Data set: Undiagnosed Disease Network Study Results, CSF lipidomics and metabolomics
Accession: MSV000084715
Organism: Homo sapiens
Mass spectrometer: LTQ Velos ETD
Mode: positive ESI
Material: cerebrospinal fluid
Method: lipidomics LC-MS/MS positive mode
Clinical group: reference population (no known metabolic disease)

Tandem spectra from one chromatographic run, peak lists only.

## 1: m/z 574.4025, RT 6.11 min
{"data": [[458.7491, 3], [466.6828, 3], [473.0761, 6], [481.1464, 100], [481.8927, 37], [507.6523, 8], [539.3984, 2], [556.2601, 3], [557.2963, 6], [565.5035, 9]]}

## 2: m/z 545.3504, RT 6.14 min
{"data": [[189.2093, 9], [211.0484, 10], [243.2112, 13], [313.1319, 17], [349.9044, 10], [383.3435, 10], [456.0640, 14], [459.3927, 27], [472.6786, 14], [478.4782, 33], [485.2657, 25], [487.4242, 25], [489.1501, 100], [490.0636, 9], [527.3325, 36], [528.1538, 26], [536.1434, 15], [538.1914, 14]]}

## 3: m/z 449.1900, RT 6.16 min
{"data": [[97.0049, 9], [117.0102, 100], [147.0210, 53], [149.0365, 14], [159.0208, 6], [165.0315, 26], [179.0473, 15], [197.0578, 5], [213.0083, 18], [215.0838, 7], [229.0995, 10], [243.0188, 86], [323.1782, 6], [353.1885, 8], [361.0975, 15], [393.1209, 6], [417.1603, 20], [449.1861, 16]]}

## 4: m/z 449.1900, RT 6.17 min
{"data": [[147.0050, 8], [165.0194, 3], [242.9594, 100], [285.1277, 3], [392.1375, 3], [393.0862, 12], [417.1194, 26]]}

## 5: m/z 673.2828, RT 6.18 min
{"data": [[198.9927, 6], [331.0867, 17], [387.1498, 19], [505.0952, 21], [561.1582, 100], [617.2205, 65], [673.2835, 12]]}

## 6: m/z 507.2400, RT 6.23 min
{"data": [[400.0549, 29], [400.7725, 6], [406.2333, 7], [414.7211, 100], [447.1471, 2], [449.2556, 2], [451.1784, 2], [489.3587, 5], [498.7610, 14]]}

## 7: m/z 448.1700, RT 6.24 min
{"data": [[147.1175, 3], [161.0365, 100], [162.0400, 44], [175.0159, 3], [179.0473, 21], [180.0508, 9], [191.0890, 3], [192.0948, 6], [209.1235, 3], [241.0658, 3], [242.0669, 5], [259.0137, 18], [260.0159, 6], [335.0450, 37], [336.0485, 53], [391.1088, 19], [392.1118, 85], [448.1747, 26]]}

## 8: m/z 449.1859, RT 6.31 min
{"data": [[97.0051, 8], [117.0102, 100], [118.0135, 24], [147.0211, 49], [148.0242, 17], [149.0369, 14], [165.0314, 24], [166.0347, 7], [179.0471, 12], [210.9929, 5], [213.0081, 17], [214.0123, 6], [243.0188, 75], [244.0222, 34], [332.0876, 5], [354.1919, 13], [362.1019, 14], [418.1631, 23]]}

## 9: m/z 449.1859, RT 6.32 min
{"data": [[117.0766, 2], [146.9800, 9], [148.0077, 3], [165.0420, 4], [212.9612, 2], [243.0152, 100], [243.9736, 38], [417.1483, 5], [418.1614, 30]]}

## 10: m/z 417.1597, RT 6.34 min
{"data": [[147.0569, 5], [159.0997, 3], [165.0025, 4], [187.2140, 2], [211.0569, 3], [215.0996, 13], [223.0501, 10], [228.9907, 12], [271.2431, 3], [279.1160, 38], [305.0296, 19], [335.1645, 17], [361.1043, 100], [387.1339, 5], [417.1629, 89]]}

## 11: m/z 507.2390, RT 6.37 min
{"data": [[333.2170, 12], [378.3194, 5], [400.0948, 42], [400.7645, 7], [403.7462, 4], [406.2624, 6], [414.7423, 29], [419.3572, 14], [433.3832, 5], [437.4233, 4], [447.2387, 11], [449.0974, 14], [451.1870, 11], [471.3966, 4], [488.7012, 8], [489.4217, 28], [490.2991, 9], [498.8344, 100]]}

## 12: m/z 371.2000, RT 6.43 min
{"data": [[83.0492, 5], [151.1830, 2], [159.0031, 47], [165.0314, 7], [210.9827, 7], [215.0788, 100], [315.1388, 6], [353.2700, 2], [355.0503, 96]]}

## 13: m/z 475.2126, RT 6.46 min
{"data": [[121.8878, 3], [137.9726, 4], [167.8653, 4], [168.1675, 3], [178.8282, 4], [213.0550, 10], [252.0927, 3], [289.0861, 10], [307.1100, 47], [317.2148, 5], [324.8625, 3], [341.7146, 3], [348.8255, 4], [363.1725, 100], [419.2338, 8], [434.1241, 15], [458.2798, 3]]}

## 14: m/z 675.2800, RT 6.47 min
{"data": [[333.0840, 6], [388.1532, 2], [389.1470, 13], [507.0929, 10], [561.1584, 4], [562.1617, 13], [563.1560, 77], [618.2241, 16], [619.2186, 100], [675.2824, 35]]}

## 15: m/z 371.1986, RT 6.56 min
{"data": [[83.0426, 8], [101.1201, 4], [159.0014, 40], [165.0417, 9], [211.0374, 6], [215.0340, 100], [315.1913, 6], [353.2270, 3], [355.1256, 3], [371.1944, 78]]}

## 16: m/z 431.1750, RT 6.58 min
{"data": [[159.1044, 5], [215.1526, 14], [223.1053, 3], [241.2805, 13], [243.1650, 6], [271.1943, 34], [279.0975, 13], [319.0446, 19], [335.1688, 86], [353.1962, 6], [371.0829, 3], [375.1395, 100], [395.3008, 4], [413.3326, 6], [414.2950, 2]]}

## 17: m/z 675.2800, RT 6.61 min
{"data": [[200.9896, 6], [331.0865, 3], [332.0899, 2], [333.0840, 15], [387.1501, 2], [388.1532, 3], [389.1468, 18], [506.0991, 4], [507.0927, 22], [561.1589, 4], [562.1617, 16], [563.1559, 100], [618.2242, 11], [619.2187, 70], [675.2825, 14]]}

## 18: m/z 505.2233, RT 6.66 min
{"data": [[141.0710, 2], [175.0162, 5], [239.0474, 10], [275.0241, 100], [293.0350, 2], [331.0868, 60], [349.0972, 3], [376.1764, 2], [449.0331, 32]]}

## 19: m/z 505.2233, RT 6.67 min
{"data": [[274.9866, 36], [276.1664, 2], [331.1909, 22], [355.0044, 2], [405.2909, 5], [417.2401, 2], [428.3218, 2], [444.7038, 3], [445.4976, 4], [447.2701, 4], [449.0304, 100], [449.9870, 9], [486.3156, 3], [487.3478, 39], [488.3150, 92]]}

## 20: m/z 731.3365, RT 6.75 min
{"data": [[173.1514, 7], [287.3145, 5], [521.3824, 5], [601.4819, 4], [624.1666, 6], [624.8278, 8], [654.4675, 5], [670.5026, 4], [671.2891, 6], [673.2997, 100], [674.3054, 4], [675.1769, 12], [695.4037, 5], [699.6401, 7], [709.7579, 14], [712.8759, 12], [713.6102, 52], [714.5557, 32]]}

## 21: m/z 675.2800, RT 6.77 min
{"data": [[200.9895, 5], [331.0870, 3], [332.0902, 3], [333.0841, 15], [387.1508, 2], [388.1528, 3], [389.1469, 17], [506.1005, 4], [507.0931, 21], [561.1583, 4], [562.1616, 17], [563.1561, 100], [618.2249, 10], [619.2189, 70], [675.2831, 14]]}

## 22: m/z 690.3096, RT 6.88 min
{"data": [[504.4786, 6], [505.1505, 8], [506.2278, 6], [553.3754, 12], [582.8524, 6], [583.8684, 10], [591.0439, 8], [613.4217, 32], [629.3156, 8], [630.3157, 8], [631.4327, 6], [632.4248, 8], [647.5494, 13], [655.5149, 10], [671.6012, 16], [672.4913, 100], [673.4651, 100], [681.7551, 10]]}

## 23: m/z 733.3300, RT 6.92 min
{"data": [[95.9039, 16], [116.0554, 17], [133.0858, 43], [209.1585, 15], [234.1286, 19], [234.2543, 17], [267.2915, 16], [500.0801, 18], [503.0896, 15], [563.1554, 59], [618.2151, 47], [619.2184, 100], [675.2808, 71]]}

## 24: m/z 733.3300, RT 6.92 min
{"data": [[378.3195, 2], [473.3512, 2], [505.1137, 3], [523.1483, 3], [547.3466, 8], [548.4800, 3], [648.0320, 2], [673.3430, 14], [674.2878, 30], [675.3011, 100], [676.3314, 6], [677.1202, 3], [689.4326, 4], [696.9935, 2], [703.1902, 2], [715.3599, 38], [716.5082, 21]]}

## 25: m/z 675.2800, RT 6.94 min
{"data": [[133.0863, 2], [200.9895, 6], [331.0865, 2], [332.0897, 2], [333.0840, 16], [388.1529, 3], [389.1472, 19], [506.0999, 4], [507.0928, 22], [561.1579, 4], [562.1614, 15], [563.1561, 100], [618.2240, 9], [619.2188, 70], [675.2820, 14]]}

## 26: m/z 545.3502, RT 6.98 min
{"data": [[315.1875, 11], [401.3919, 10], [415.2074, 17], [429.1298, 14], [441.3845, 13], [442.3490, 13], [455.1978, 12], [457.2476, 17], [485.3158, 43], [486.4108, 25], [487.2286, 32], [489.2840, 12], [501.2709, 11], [509.2848, 14], [510.2279, 17], [527.2547, 100], [528.3128, 50], [539.1807, 12]]}

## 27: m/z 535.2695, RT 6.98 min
{"data": [[143.0298, 67], [255.1199, 99], [255.1626, 86], [268.7976, 74], [289.0393, 77], [289.3222, 74], [371.1654, 100], [385.1852, 89]]}

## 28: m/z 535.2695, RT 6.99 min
{"data": [[403.2767, 9], [434.9618, 9], [450.0397, 9], [459.2367, 12], [461.0633, 12], [473.4561, 12], [475.3126, 38], [477.2423, 51], [479.4735, 11], [491.2744, 11], [492.5542, 9], [498.7589, 9], [499.4476, 15], [503.4315, 10], [516.3904, 17], [517.3319, 100], [518.2885, 18], [526.5352, 10]]}

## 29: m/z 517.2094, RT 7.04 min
{"data": [[211.0732, 1], [311.0430, 41], [385.2151, 1], [485.1842, 5], [517.2104, 100]]}

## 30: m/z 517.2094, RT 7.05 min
{"data": [[311.0372, 100], [385.2589, 3], [429.2818, 3], [457.1858, 3], [459.1425, 3], [473.3742, 2], [485.1422, 9], [499.2866, 33], [500.3479, 35]]}

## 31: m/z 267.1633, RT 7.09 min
{"data": [[123.1307, 30], [153.1603, 6], [155.1773, 6], [169.0963, 49], [179.1926, 13], [183.0918, 19], [185.1880, 7], [193.1691, 13], [203.1792, 6], [207.1424, 24], [209.1169, 19], [211.2261, 14], [221.1776, 12], [225.2417, 20], [231.2488, 17], [235.1927, 8], [239.2488, 13], [249.1971, 100]]}

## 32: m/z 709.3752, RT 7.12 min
{"data": [[136.1015, 7], [140.8437, 7], [151.1305, 9], [156.0784, 7], [159.0679, 9], [184.0736, 100], [185.0767, 11], [262.9181, 6], [328.7494, 8], [383.1661, 7], [393.1669, 8], [434.0928, 9], [436.8098, 7], [563.5076, 11], [597.1147, 21], [601.9765, 8], [653.1742, 19], [662.8115, 8]]}

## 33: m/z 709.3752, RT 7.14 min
{"data": [[184.0756, 14], [409.2006, 9], [481.2458, 13], [579.4758, 17], [648.7527, 10], [649.4247, 30], [651.3944, 40], [652.2408, 9], [653.2374, 100], [662.7106, 9], [663.5430, 11], [665.5114, 15], [666.5989, 16], [670.9904, 13], [677.4742, 13], [690.8398, 9], [691.5345, 83], [692.5598, 59]]}

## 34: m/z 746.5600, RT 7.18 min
{"data": [[177.0882, 2], [503.4032, 2], [547.3636, 100], [687.4202, 29], [691.2571, 5], [728.7019, 4], [729.5792, 20], [746.5551, 72]]}

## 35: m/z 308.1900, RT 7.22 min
{"data": [[102.0806, 4], [129.1293, 26], [144.1251, 2], [171.1250, 30], [176.0515, 46], [209.1783, 2], [218.1296, 31], [267.1975, 100], [272.2752, 6], [280.2940, 2], [285.0833, 16], [289.3346, 4], [290.2480, 53], [291.0555, 7]]}

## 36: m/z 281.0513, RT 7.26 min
{"data": [[111.1090, 6], [125.0446, 5], [180.1601, 5], [193.2302, 8], [205.0987, 5], [206.1023, 5], [207.1712, 24], [209.1564, 4], [219.0693, 4], [220.9296, 13], [223.1780, 9], [235.2689, 6], [237.2433, 6], [239.1863, 9], [245.2355, 5], [249.2875, 5], [263.1480, 100], [264.2479, 8]]}

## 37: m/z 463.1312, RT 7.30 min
{"data": [[122.0181, 25], [161.0333, 26], [163.1182, 52], [191.0875, 31], [192.0957, 45], [193.1003, 38], [244.2882, 29], [253.0820, 43], [257.0361, 33], [311.1422, 68], [335.0407, 26], [367.2050, 52], [431.1751, 100], [432.7546, 28], [434.9247, 25], [443.1410, 29]]}

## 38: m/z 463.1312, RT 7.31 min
{"data": [[192.1372, 14], [209.2280, 19], [210.2251, 12], [253.1853, 13], [257.1224, 20], [346.6699, 24], [347.3614, 14], [375.1650, 23], [403.1789, 46], [405.2515, 39], [407.2264, 54], [419.1018, 14], [427.2657, 24], [431.0276, 76], [444.4510, 54], [445.3182, 100], [446.2081, 40], [454.8482, 30]]}

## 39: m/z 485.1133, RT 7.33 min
{"data": [[359.2462, 11], [368.8549, 37], [377.9745, 28], [397.2220, 8], [425.3085, 41], [466.3956, 17], [467.3041, 100], [468.2936, 13], [476.1133, 12]]}

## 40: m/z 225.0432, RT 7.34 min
{"data": [[100.1123, 2], [105.0339, 4], [123.0808, 3], [137.0966, 2], [165.0917, 5], [166.1592, 14], [166.9577, 20], [179.1069, 6], [183.1142, 2], [206.1196, 2], [207.1028, 3], [209.0295, 100], [211.0086, 17]]}

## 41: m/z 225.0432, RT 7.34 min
{"data": [[140.1844, 2], [151.1405, 4], [165.0983, 8], [166.0998, 7], [179.1524, 6], [183.1562, 7], [189.1587, 4], [197.1658, 3], [207.2459, 41], [208.0229, 4], [208.9980, 100], [211.0284, 9]]}

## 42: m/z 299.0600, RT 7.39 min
{"data": [[169.1696, 4], [199.1458, 2], [239.1880, 5], [243.2578, 4], [257.0976, 3], [281.1965, 25], [282.1540, 7], [283.0523, 100]]}

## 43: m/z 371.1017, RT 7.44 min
{"data": [[132.0770, 29], [149.0451, 6], [266.9995, 58], [268.9792, 4], [281.0516, 11], [285.0103, 100], [299.0617, 6], [339.0385, 2], [355.0704, 85]]}

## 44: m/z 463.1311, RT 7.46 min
{"data": [[295.2683, 8], [307.2723, 11], [321.2553, 9], [332.9684, 8], [347.2843, 8], [375.1863, 10], [401.8344, 9], [403.3020, 14], [404.4535, 7], [405.2249, 20], [407.2210, 12], [420.4676, 9], [427.4655, 9], [431.2469, 28], [432.5100, 8], [445.2458, 100], [446.1406, 30], [454.8893, 9]]}

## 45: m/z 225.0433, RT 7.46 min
{"data": [[166.1597, 10], [166.9578, 6], [168.1673, 4], [199.1317, 4], [207.1028, 4], [209.0292, 100], [211.0083, 25]]}

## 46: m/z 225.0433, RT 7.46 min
{"data": [[109.1436, 3], [123.1004, 4], [147.1736, 3], [153.1488, 3], [165.1093, 19], [167.2038, 2], [179.1878, 7], [183.1497, 5], [189.1886, 4], [197.2443, 3], [207.1552, 38], [208.1898, 4], [209.0410, 100], [210.0923, 2], [211.0324, 11]]}

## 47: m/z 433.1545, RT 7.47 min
{"data": [[159.0819, 3], [187.1282, 2], [215.1581, 12], [223.0725, 10], [245.1063, 13], [271.2307, 6], [279.1337, 30], [321.0677, 35], [326.7935, 3], [335.2006, 38], [377.1098, 100]]}

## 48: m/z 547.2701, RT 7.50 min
{"data": [[319.0421, 7], [417.1666, 4], [433.3786, 3], [465.2137, 3], [471.1113, 3], [487.2096, 22], [488.5669, 5], [489.3582, 7], [490.2495, 4], [491.1343, 65], [503.0681, 5], [511.3510, 11], [512.1336, 4], [515.2940, 4], [528.3990, 8], [529.3323, 100], [530.3433, 59], [537.9317, 5]]}

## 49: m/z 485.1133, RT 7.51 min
{"data": [[133.0048, 13], [257.0624, 24], [313.2157, 6], [351.3042, 8], [355.2175, 11], [359.2784, 14], [424.2655, 10], [425.1512, 39], [426.2621, 9], [427.2574, 12], [429.2784, 8], [439.4395, 9], [449.3027, 11], [453.4435, 7], [466.4015, 23], [467.3729, 100], [468.4161, 18], [476.8840, 10]]}

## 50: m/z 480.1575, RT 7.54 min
{"data": [[253.0494, 7], [272.9729, 4], [339.2963, 100], [395.0557, 6], [417.7351, 6], [419.4744, 13], [420.2541, 11], [421.2799, 8], [422.1654, 7], [423.0850, 7], [435.4187, 4], [436.2646, 5], [445.2938, 4], [448.3147, 6], [461.3684, 23], [462.3444, 44], [463.3249, 26], [471.9234, 20]]}

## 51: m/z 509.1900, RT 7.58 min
{"data": [[162.1558, 7], [163.1017, 8], [191.0861, 26], [192.0940, 24], [193.1744, 7], [209.1118, 39], [210.1180, 44], [215.1350, 6], [241.2316, 5], [271.2749, 16], [279.0868, 13], [321.0291, 8], [335.1600, 51], [397.0695, 13], [453.1215, 100], [462.6639, 20], [490.6700, 38], [491.5807, 53]]}

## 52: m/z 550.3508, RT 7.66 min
{"data": [[125.0331, 2], [184.0628, 100], [506.7029, 5], [532.2872, 5], [533.3641, 3], [541.6080, 2]]}

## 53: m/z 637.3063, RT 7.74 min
{"data": [[526.1062, 13], [527.3646, 15], [528.7490, 3], [581.2645, 53], [582.0566, 100]]}

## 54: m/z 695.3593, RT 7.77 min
{"data": [[325.2886, 5], [351.2741, 6], [463.3865, 5], [507.1501, 10], [509.0659, 4], [621.8818, 4], [637.2335, 21], [639.3918, 4], [646.4882, 4], [654.1173, 9], [654.8049, 6], [656.5355, 15], [657.1473, 5], [658.8002, 16], [660.3232, 19], [683.2244, 22], [686.7857, 100], [687.5200, 21]]}

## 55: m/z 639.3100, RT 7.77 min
{"data": [[337.0246, 3], [338.0282, 3], [339.0290, 2], [393.0873, 4], [394.0906, 9], [395.0924, 7], [470.1224, 2], [471.1246, 2], [525.1796, 3], [526.1849, 16], [527.1871, 31], [582.2479, 27], [583.2501, 100], [639.3135, 15]]}

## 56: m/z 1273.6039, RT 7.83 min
{"data": [[337.0215, 6], [393.0886, 8], [469.1157, 2], [525.1793, 26], [526.1741, 3], [581.2442, 100], [637.3058, 24], [814.5304, 2]]}

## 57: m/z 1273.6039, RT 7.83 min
{"data": [[525.2305, 12], [581.2842, 39], [637.3489, 100], [638.0228, 2]]}

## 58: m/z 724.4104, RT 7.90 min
{"data": [[184.1816, 17], [272.1827, 17], [456.5546, 25], [494.4545, 30], [549.9824, 16], [636.7260, 18], [637.4423, 24], [638.3875, 100], [644.1266, 16], [645.4780, 16], [659.4904, 38], [668.5154, 47], [684.9359, 50], [685.9478, 27], [687.4871, 17], [697.3272, 21], [706.5878, 60], [707.4323, 70]]}

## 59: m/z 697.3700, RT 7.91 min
{"data": [[573.6667, 2], [625.9417, 2], [637.3040, 100], [638.3345, 14], [659.3069, 30], [660.4334, 7], [688.3693, 14], [689.0506, 9]]}

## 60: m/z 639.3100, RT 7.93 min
{"data": [[337.0244, 2], [338.0278, 3], [393.0882, 4], [394.0909, 8], [395.0924, 7], [471.1252, 3], [525.1807, 2], [526.1848, 16], [527.1874, 29], [582.2481, 22], [583.2503, 100], [639.3137, 15]]}

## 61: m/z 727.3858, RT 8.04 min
{"data": [[139.9713, 3], [152.1630, 3], [171.1773, 3], [200.2467, 2], [226.7741, 2], [277.1767, 3], [313.1195, 5], [326.0109, 3], [339.9532, 2], [369.1835, 34], [390.8654, 2], [557.2081, 19], [613.2700, 85], [638.2487, 2], [669.3336, 100], [670.3435, 5], [727.3878, 6]]}

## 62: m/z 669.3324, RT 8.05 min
{"data": [[181.0267, 17], [189.0317, 3], [227.0476, 3], [245.0947, 7], [283.1103, 12], [313.1211, 30], [339.1732, 3], [353.1889, 3], [369.1840, 100], [370.1871, 4], [383.1997, 3], [501.1461, 4], [557.2081, 54], [558.2109, 3], [613.2712, 96], [614.2769, 7], [669.3345, 43]]}

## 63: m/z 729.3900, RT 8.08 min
{"data": [[90.0350, 2], [106.8804, 3], [140.0816, 3], [169.2013, 2], [359.2768, 2], [369.1834, 3], [370.1862, 7], [528.4686, 2], [532.0514, 2], [558.2078, 4], [585.9191, 2], [613.2705, 11], [614.2733, 37], [615.2778, 12], [669.3318, 16], [670.3365, 100], [671.3396, 57], [729.3990, 21]]}

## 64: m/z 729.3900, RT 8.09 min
{"data": [[669.4474, 15], [670.4025, 100], [671.3952, 18]]}

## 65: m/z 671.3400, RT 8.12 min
{"data": [[181.0265, 27], [182.0298, 6], [245.0945, 9], [283.1101, 11], [284.1135, 9], [313.1208, 27], [314.1241, 23], [315.1263, 7], [369.1837, 69], [370.1868, 96], [371.1893, 33], [557.2068, 15], [558.2114, 58], [559.2138, 35], [613.2692, 11], [614.2741, 100], [615.2764, 72], [671.3393, 40]]}

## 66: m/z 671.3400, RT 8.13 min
{"data": [[369.2405, 4], [370.2321, 6], [557.2838, 2], [558.2570, 6], [559.2344, 2], [613.6829, 22], [614.3812, 100], [615.2159, 40]]}

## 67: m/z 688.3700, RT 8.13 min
{"data": [[105.8890, 22], [133.0855, 31], [184.0739, 100], [215.8394, 25], [257.9632, 28], [263.3320, 33], [278.7557, 26], [330.3575, 23], [345.3082, 36], [372.8882, 26], [417.9584, 24], [469.0996, 29], [473.0067, 23], [504.2499, 24], [508.4219, 25], [533.4110, 28]]}

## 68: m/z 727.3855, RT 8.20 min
{"data": [[92.8616, 5], [104.8474, 4], [195.9936, 5], [218.7617, 4], [274.3294, 4], [369.1837, 25], [404.7234, 5], [557.2041, 13], [575.6807, 4], [613.2717, 66], [626.6449, 5], [669.3340, 100]]}

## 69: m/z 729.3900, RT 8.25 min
{"data": [[669.4792, 17], [670.3979, 100], [671.4071, 50]]}

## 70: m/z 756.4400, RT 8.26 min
{"data": [[538.2902, 3], [669.3409, 100], [696.3241, 4], [713.4542, 2], [720.4156, 4], [721.3992, 2], [738.6130, 6], [739.4183, 28], [746.9451, 9], [747.6157, 12], [748.4528, 3]]}

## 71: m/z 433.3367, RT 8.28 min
{"data": [[133.0845, 3], [134.0907, 4], [136.1064, 4], [162.1111, 19], [163.0954, 4], [163.1173, 63], [164.1013, 4], [190.1061, 4], [191.1124, 9], [192.0965, 5], [204.0997, 6], [205.1058, 100], [206.1118, 95], [223.1387, 63], [372.3105, 6], [373.3164, 23], [414.3204, 3], [415.3305, 3]]}

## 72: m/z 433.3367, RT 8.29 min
{"data": [[205.1201, 15], [206.1387, 12], [223.1391, 100], [372.2917, 5], [373.3105, 15], [400.3530, 22], [401.2987, 61], [414.3240, 9], [415.3359, 16]]}

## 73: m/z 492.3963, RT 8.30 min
{"data": [[362.2726, 18], [392.8486, 36], [404.4536, 23], [407.1931, 18], [415.2772, 28], [429.4238, 17], [432.3795, 27], [433.3145, 86], [434.4833, 100], [447.3948, 91], [448.4785, 24], [456.5387, 18], [457.2090, 29], [464.7464, 34], [473.4972, 46], [474.3362, 91], [475.4280, 100], [483.1361, 18]]}

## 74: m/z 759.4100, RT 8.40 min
{"data": [[184.0738, 4], [241.0632, 8], [245.0942, 10], [301.1575, 3], [371.1983, 6], [401.2097, 100], [701.3589, 36]]}
